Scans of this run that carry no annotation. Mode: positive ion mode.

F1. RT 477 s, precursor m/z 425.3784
Mass	93.0725	95.0523	95.0876	125.1284	130.0483	133.1038	135.1158	154.9943	163.1481	171.1151	175.1566	180.9874	189.1633	193.1537	197.1299	217.1830	228.1494	229.1441	229.1871	229.7852	237.1520	245.1991	255.2190	258.1971	285.2136	301.2326	311.0936	311.1270	311.2245	311.2638	329.2793	337.2937	407.2631	407.3592	409.3687	423.3556
RA	26	22	53	23	21	23	29	29	22	24	32	25	30	45	21	24	39	24	31	21	26	35	24	22	24	25	23	30	21	36	21	26	33	100	41	33

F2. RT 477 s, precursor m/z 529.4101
Mass	109.0580	111.1130	119.0897	133.1034	151.1165	185.1376	187.1464	189.1319	193.1534	203.0450	203.1098	203.1442	266.2592	271.1764	283.1495	283.2667	313.2640	319.2802	325.1299	345.1351	359.1617	366.3303	369.2692	382.1918	383.1874	390.3265	391.2100	408.3263	449.3037	449.3409	467.3491	469.3529	512.4319	527.3179	527.3883	527.4651
RA	53	50	66	65	39	39	40	52	43	42	61	47	62	58	60	66	73	54	76	62	46	38	58	47	56	81	39	40	40	50	40	47	100	45	39	39

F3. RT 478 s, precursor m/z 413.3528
Mass	111.1170	125.0579	138.1384	155.0322	158.1086	163.1511	172.1227	175.1111	191.1886	207.1354	214.1623	226.1362	241.1988	243.2189	251.1729	269.2417	275.2641	276.2650	289.2317	313.2505	313.2997	326.2573	337.2839	351.3341	368.3446	371.2098	377.3613	393.3046	394.3477	395.3226	396.3422	397.3047	397.3786	411.2855	411.3479	411.3922
RA	51	45	50	44	100	43	41	52	42	36	34	35	43	53	46	28	80	25	72	30	40	37	52	30	27	44	67	30	97	34	30	38	36	48	38	45

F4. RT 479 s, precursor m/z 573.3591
Mass	81.0311	165.0238	167.0344	183.0252	193.0095	194.9906	208.9992	211.0192	223.1019	233.0540	239.0112	239.0280	255.0078	256.9586	256.9687	257.0293	258.0274	262.1761	296.1917	299.0792	313.0463	313.0902	331.1346	337.0841	365.1325	369.1546	370.1530	429.2173	443.1758	443.2318	499.2559	499.2946	500.2598	500.2943	556.4391	557.4624
RA	4	12	4	13	7	5	5	10	4	4	6	8	6	3	5	100	7	3	4	4	7	22	4	4	7	23	7	5	6	23	22	15	5	5	4	5

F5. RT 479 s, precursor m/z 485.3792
Mass	95.0895	135.0279	171.0227	226.0723	229.1098	243.0070	269.3011	271.1796	274.9244	465.3509	467.3691	481.3849	483.3553	485.3842
RA	8	5	13	9	8	6	3	7	3	9	5	5	3	100

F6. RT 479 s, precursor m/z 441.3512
Mass	95.0758	143.1054	149.1331	159.1179	165.1278	169.1228	171.1163	171.1363	175.1359	177.1125	181.1214	190.1594	195.1235	203.1436	205.1572	205.1901	214.1314	221.1558	249.1669	271.1405	291.2046	299.2693	308.2229	391.3409	405.3029	406.3345	414.1714	421.3686	423.3200	423.4151	424.3122	425.2860	425.3385	426.3495	439.2711	441.3538
RA	6	6	8	4	4	5	5	5	10	4	5	4	6	5	4	4	7	4	4	6	5	5	4	5	4	4	4	4	7	5	10	9	29	18	8	100

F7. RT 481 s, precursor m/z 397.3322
Mass	95.0351	95.0868	113.0649	127.0798	141.1498	145.0975	154.1684	159.1145	161.1305	174.1469	177.1628	183.1222	187.1394	192.1206	201.1612	241.1929	251.1187	255.2127	275.2743	291.7262	315.2980	339.0800	361.2730	379.3161	381.2966	395.1960	395.2902	395.3139	395.3612
RA	17	20	18	22	19	19	16	21	21	14	16	12	17	17	10	23	18	24	26	13	17	12	19	18	21	14	13	11	100

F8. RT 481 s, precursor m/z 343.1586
Mass	95.0902	97.1058	99.0066	105.0310	163.0717	163.1363	164.0825	193.1989	203.1787	205.0767	323.3304	324.2342	326.2981	341.2861
RA	9	13	13	33	100	14	11	11	10	7	8	9	7	13

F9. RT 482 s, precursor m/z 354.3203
Mass	95.0835	101.0485	113.0823	147.0819	148.0863	169.1507	222.0662	245.2149	279.1909	279.2234	280.2425	284.2601	295.1725	314.2755	321.3048	331.3074	332.2893	335.2803	335.3278	354.3214
RA	100	43	43	38	56	14	36	29	31	41	44	40	30	32	19	92	49	43	54	32

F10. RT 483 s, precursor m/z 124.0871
Mass	123.0921	123.9600	124.0499	124.0879
RA	3	9	13	100

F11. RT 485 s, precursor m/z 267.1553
Mass	98.9838	183.1004	249.1372
RA	58	53	100

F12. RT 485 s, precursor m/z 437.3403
Mass	98.9676	137.1327	162.1362	173.0984	173.1347	177.1402	185.1173	231.1355	235.1450	241.1655	253.1143	265.1733	277.1810	279.7894	286.6966	313.1903	315.2715	321.2626	336.2390	339.2165	343.2628	347.2133	368.2091	377.3067	389.1511	419.2652	419.2946	419.3872	420.1887	420.3413	420.4031	421.3652	422.3753	435.2738	435.3260	437.3385
RA	1	2	1	1	3	2	2	1	1	2	2	2	2	1	1	1	1	1	2	1	1	2	1	2	1	1	2	2	2	1	1	2	2	1	3	100

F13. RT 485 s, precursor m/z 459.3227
Mass	95.0921	97.0735	165.0904	169.0939	175.1454	189.1181	193.1439	197.1003	215.1947	219.1172	221.1578	222.1472	229.1479	229.1872	243.2064	244.2134	245.1983	247.2433	255.2072	264.1861	287.2025	301.2211	303.2372	343.2084	343.2419	403.3082	411.3611	421.3393	429.2732	439.3513	440.3345	440.3624	441.3578	445.3182	457.3587	459.3205
RA	3	2	3	3	5	2	2	2	2	2	2	2	2	2	2	3	2	2	3	2	2	6	2	2	2	2	4	2	3	8	5	5	4	2	16	100

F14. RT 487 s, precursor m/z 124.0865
Mass	123.0590	123.0960	123.9666	124.0749	124.0899
RA	23	21	19	72	100

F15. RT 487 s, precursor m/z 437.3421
Mass	95.0896	137.0956	161.1302	173.1254	183.1397	189.1514	195.1258	213.1782	221.2373	258.1253	259.2552	261.7709	287.2018	289.1692	299.2415	301.2258	343.2885	368.0234	389.2576	395.3044	399.3578	400.3777	419.3161	420.3542	421.3291	421.3807	425.0709	435.2397	435.3201	435.3859	437.3424
RA	8	10	4	5	5	7	4	6	4	6	8	5	6	9	3	7	5	6	5	4	6	6	5	3	11	5	3	4	7	4	100

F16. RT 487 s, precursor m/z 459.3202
Mass	114.0947	159.1181	172.1386	187.1408	203.1481	204.1815	221.1559	237.1738	244.1781	245.1503	255.2070	259.1602	272.1799	283.1351	297.2129	299.2092	307.2439	323.2390	337.2846	345.2711	383.3092	384.3223	402.3298	411.3343	411.3753	412.3594	414.1092	420.3998	439.3530	440.2720	441.3937	443.3642	457.2050	457.3139	457.3663	457.4380
RA	18	13	29	21	21	13	18	20	18	14	15	20	19	27	13	21	20	14	14	29	16	16	20	26	48	13	14	17	81	22	14	26	18	19	100	13

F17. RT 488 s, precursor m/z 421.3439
Mass	109.1004	141.0542	163.1128	163.1518	168.1490	179.1531	187.1420	189.1654	191.0658	217.1985	223.1322	229.1868	233.1948	237.0428	239.1787	241.1914	253.2010	257.2385	271.2007	293.1101	293.2739	304.2157	311.2469	336.2509	337.2988	349.1812	351.2802	367.1952	378.3158	379.2701	383.2177	401.2885	402.3117	419.2794	419.3531	421.3493
RA	9	8	7	9	10	6	9	10	11	6	10	13	9	8	7	8	11	16	8	6	10	6	7	10	8	8	7	8	8	7	6	7	7	8	9	100

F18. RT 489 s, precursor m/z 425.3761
Mass	95.0841	109.1033	110.0960	111.0797	119.0575	119.0871	124.1152	163.1494	179.1819	187.1456	189.1491	189.1667	191.1815	201.1570	203.1679	204.1843	205.1874	207.1673	215.1828	217.1879	218.1970	221.1568	231.0888	231.2107	233.1781	243.2151	245.2233	247.2027	271.2431	285.2609	311.2624	377.0931	407.3703	408.3821	423.3324	425.3708
RA	14	14	13	7	8	13	8	13	9	9	8	20	35	9	19	15	29	15	9	9	16	8	8	20	10	14	16	8	15	20	9	8	37	10	13	100

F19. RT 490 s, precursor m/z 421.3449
Mass	84.0900	95.0858	107.0906	137.0937	163.1205	170.1140	173.1386	177.1680	180.9884	198.9878	205.1612	213.1622	215.1814	217.1821	221.0355	225.1640	229.1959	237.0573	243.2102	244.2102	257.2148	269.2227	283.2214	283.2462	284.2126	286.2489	297.2245	333.2425	338.1663	349.1900	350.1615	367.1775	382.2187	395.2030	407.3594	421.3505
RA	12	26	8	9	22	11	9	8	15	8	14	8	9	11	10	8	7	7	16	8	10	13	8	8	9	8	8	13	9	10	10	7	8	8	11	100

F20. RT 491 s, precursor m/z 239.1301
Mass	105.0212	106.0331	117.0887	163.0777	203.1695
RA	21	12	16	100	11

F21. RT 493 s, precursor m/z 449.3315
Mass	135.0998	139.0393	157.0931	170.0939	201.1105	255.1902	257.1570	258.1625	273.2476	286.2060	290.2523	385.3423	404.3503	407.2545	410.3430	415.3582	430.3287	431.2986	433.2377	434.3682	446.3660	447.3012	447.3315	447.3733
RA	49	56	34	35	41	52	36	41	55	33	37	54	43	23	56	33	27	34	30	42	44	100	40	87

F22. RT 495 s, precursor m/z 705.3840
Mass	98.9845	99.0753	117.0727	153.0742	175.1305	195.1029	267.1172	291.2062	300.1903	305.1019	343.1608	361.1642	362.1842	377.1757	403.2299	440.3658	447.1898	448.1975	477.2815	497.2837	501.3793	531.2888	591.2883	611.2521	621.0010	649.3163	651.3384	671.5054	687.4918	701.4983	702.4280	702.5014	702.9641	703.4705	703.5419	705.3887
RA	9	11	10	9	19	8	8	13	8	8	8	29	14	18	10	10	9	9	10	8	9	10	8	9	8	10	8	8	8	12	12	14	9	24	22	100

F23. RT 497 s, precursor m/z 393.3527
Mass	81.0646	83.0871	95.0824	139.1427	141.1490	149.0083	167.0198	177.0479	183.1301	188.1554	191.1825	201.1623	211.1444	217.1931	239.1915	240.1559	241.1796	253.1981	254.1991	268.2714	295.2250	297.2722	299.2794	307.2446	309.1194	309.2644	313.1253	351.3011	373.2425	377.2852	391.3029	393.3544
RA	21	20	9	30	13	11	10	8	12	5	13	8	12	6	7	12	12	11	10	7	13	12	13	9	8	28	10	13	6	15	7	100

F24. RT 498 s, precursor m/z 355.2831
Mass	143.0795	210.1713	256.0673	331.3005	336.2507	337.3600	353.2677	353.3382	355.2803
RA	22	12	4	14	13	13	17	13	100

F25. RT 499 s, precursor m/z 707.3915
Mass	99.0829	101.0695	115.0773	117.0920	135.1100	157.1218	175.1369	204.1485	224.0253	233.1749	251.1628	262.1940	272.2015	273.1995	291.1626	291.2124	293.1520	315.0197	329.1961	349.2740	365.1467	367.2607	449.2284	465.3443	505.2957	506.2562	541.4262	577.2642	605.2866	651.3240	652.3344	702.1503	703.5430	704.4930	705.3539	707.3945
RA	6	3	9	4	4	4	10	3	3	11	3	2	3	3	3	6	2	3	2	3	2	4	3	3	4	4	3	5	3	10	5	2	3	2	3	100

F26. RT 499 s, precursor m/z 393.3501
Mass	97.1036	111.1203	133.0880	133.1055	135.1145	139.1277	139.1508	149.0203	151.0886	157.0950	163.1392	165.1633	173.1358	188.1517	211.1611	244.2068	253.1904	254.1829	255.1934	256.2009	295.1739	295.2439	333.3005	337.0989	367.2155	391.3911	393.3537
RA	76	27	35	32	33	23	36	28	31	38	27	12	32	35	30	17	30	22	35	12	30	15	38	22	9	26	100

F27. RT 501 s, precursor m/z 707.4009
Mass	101.0928	115.0545	115.0747	117.0916	157.1149	158.1157	159.1382	175.1387	176.1246	185.1327	233.0743	233.1748	262.1896	289.2228	291.2130	293.2232	309.2230	337.1147	349.2436	365.1334	407.2821	419.1274	425.2643	425.3109	463.3187	479.4003	541.4114	545.4416	577.2449	599.4297	600.4311	634.3173	651.1483	651.3300	705.5315	707.4039
RA	13	13	32	10	7	6	15	27	6	8	6	23	6	6	22	8	6	11	10	13	6	6	6	14	6	6	9	6	7	8	8	6	6	11	7	100

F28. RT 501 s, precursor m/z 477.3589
Mass	125.1327	169.1440	181.1019	207.2143	209.1207	303.1195	349.2494	373.3445	399.3434	429.2129	436.0927	437.2123	437.2827	440.3694	456.3625	457.3607	459.3527	473.9456	475.2913	475.3210	475.3460	475.3811	477.3532
RA	3	8	6	2	8	4	9	4	4	5	5	6	4	3	4	3	4	2	4	4	3	6	100

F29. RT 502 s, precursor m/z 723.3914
Mass	109.1039	117.0887	158.1254	161.0513	163.0534	235.0232	244.1004	262.2219	263.1268	276.1702	279.2430	289.2126	297.1583	321.1300	337.1059	360.7560	381.2006	415.3674	446.8111	505.2728	538.1978	540.4800	545.3705	561.2019	574.4295	611.2652	665.2778	667.3361	668.3351	679.4534	695.9838	721.2590	721.2905	721.3528	721.3930	721.4944
RA	9	9	11	11	9	9	10	13	13	12	12	10	9	10	100	12	12	15	12	14	10	9	9	9	11	16	10	18	19	14	10	10	15	12	14	12

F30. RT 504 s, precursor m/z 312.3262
Mass	131.0814	169.1037	203.1164	207.2137	211.1533	293.2243	312.3274
RA	14	15	11	10	10	12	100

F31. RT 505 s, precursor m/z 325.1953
Mass	98.0994	99.1191	198.1335	231.1771	242.1934	269.1475	323.3102	325.1990
RA	9	5	2	6	5	8	5	100

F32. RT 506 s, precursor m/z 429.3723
Mass	96.0909	113.0820	139.1533	171.1104	175.1528	177.1282	178.1134	184.1715	185.1249	189.1607	191.0973	215.1433	225.1575	226.1673	228.1865	229.1508	245.1247	247.1609	251.1790	254.2051	261.1140	261.1735	265.2527	271.2010	281.2283	285.2241	293.2719	300.2240	300.2525	317.2645	353.2785	381.3567	392.3300	408.3662	412.3369	427.3488
RA	12	10	12	10	8	13	11	12	17	13	10	10	14	12	13	9	10	11	10	9	9	13	11	11	9	8	14	10	10	14	13	10	11	10	9	100

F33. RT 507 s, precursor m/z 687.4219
Mass	95.0210	101.0775	108.0803	117.0899	159.1131	175.1197	177.0049	180.0321	223.0277	233.1757	248.9990	251.0190	267.0155	291.2129	295.0121	297.0243	313.0244	315.0378	316.0421	317.0357	361.2284	371.0766	373.0730	383.2123	427.1473	481.1003	481.2094	483.1850	483.2255	509.2813	537.2750	557.2782	613.3450	614.3526	685.4468	685.4958
RA	21	21	22	34	37	20	37	25	36	28	46	27	41	35	42	100	28	69	29	22	26	23	20	37	22	21	29	37	52	24	27	23	49	38	26	33

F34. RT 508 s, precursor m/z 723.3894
Mass	185.1019	231.1318	243.1467	247.2116	291.1082	337.1187	373.2379	422.2199	425.0698	447.9748	465.2033	466.2098	481.1118	499.0819	500.1436	509.1433	521.2368	521.2748	537.1965	555.1754	555.2096	593.2541	611.2796	612.2314	612.2787	621.2667	622.2972	667.2714	667.3204	668.2567	668.3276	704.8535	720.4902	721.4025	721.4774	723.3895
RA	3	2	2	3	2	3	2	3	3	2	4	2	2	3	3	2	3	4	2	3	4	2	8	2	2	3	3	3	19	3	6	2	5	9	4	100

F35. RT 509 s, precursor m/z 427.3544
Mass	125.1292	127.1093	133.1097	150.1194	155.0559	175.1178	189.1422	203.1768	213.1518	217.1583	219.1643	221.1939	229.1265	232.2112	234.1902	239.7515	281.2504	299.2284	307.2480	310.2855	330.2561	349.2976	385.2914	386.2381	389.3995	408.3390	408.3773	409.3385	409.3806	410.3149	411.3655	413.3669	425.3317	425.3723	425.4204	427.3520
RA	10	10	10	10	11	9	5	9	7	8	7	9	9	8	11	6	8	7	6	7	6	6	6	4	10	7	3	5	4	6	7	5	9	16	8	100

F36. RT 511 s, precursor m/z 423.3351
Mass	127.0857	147.1074	149.1311	159.1198	161.1355	180.9921	192.1432	193.1601	198.0964	199.0083	201.0931	203.1843	209.1245	215.1890	217.2048	229.2090	237.0525	238.0620	241.1812	253.1045	258.2021	292.1574	293.1187	297.2164	311.2669	327.2706	328.2062	349.1666	367.1860	386.2771	405.2857	405.3392	405.4110	407.3636	421.3307	421.3698
RA	38	38	56	55	45	91	50	44	41	34	53	40	35	33	47	54	62	44	48	39	38	36	52	33	36	57	42	56	100	68	41	66	39	38	57	67

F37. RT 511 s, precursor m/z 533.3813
Mass	85.0649	165.1163	171.0567	219.1011	234.0794	235.1740	249.1086	263.1672	278.2314	280.2624	282.2558	283.1724	321.1657	322.1999	395.2298	411.3667	513.4449	515.4196	530.2341	531.2924	531.3886	533.3889
RA	2	9	7	6	2	5	7	6	6	8	6	6	7	7	6	4	5	6	4	9	24	100

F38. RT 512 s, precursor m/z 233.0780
Mass	190.1136	233.0776
RA	6	100

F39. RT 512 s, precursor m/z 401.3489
Mass	95.0883	127.0484	139.1549	162.0915	163.0739	163.1407	177.1713	179.1042	215.1855	223.1511	231.0924	261.1287	261.2523	270.1586	273.2202	275.2404	275.2647	315.3044	343.2318	382.3646	383.2760	383.3353	385.3256	399.2621	399.3127	399.3846
RA	40	39	61	60	92	32	49	55	29	35	37	34	16	31	45	44	89	24	66	28	43	67	55	91	100	54

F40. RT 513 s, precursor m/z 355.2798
Mass	97.0948	111.1150	122.9159	292.1941	335.3137	353.2511	355.2754
RA	10	15	5	14	20	12	100

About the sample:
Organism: Homo sapiens
Instrument: maXis
Clinical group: deceased
Extract: 80% methanol
Material: skin swab
Treatment: decomposition of donor body outdoors
Method: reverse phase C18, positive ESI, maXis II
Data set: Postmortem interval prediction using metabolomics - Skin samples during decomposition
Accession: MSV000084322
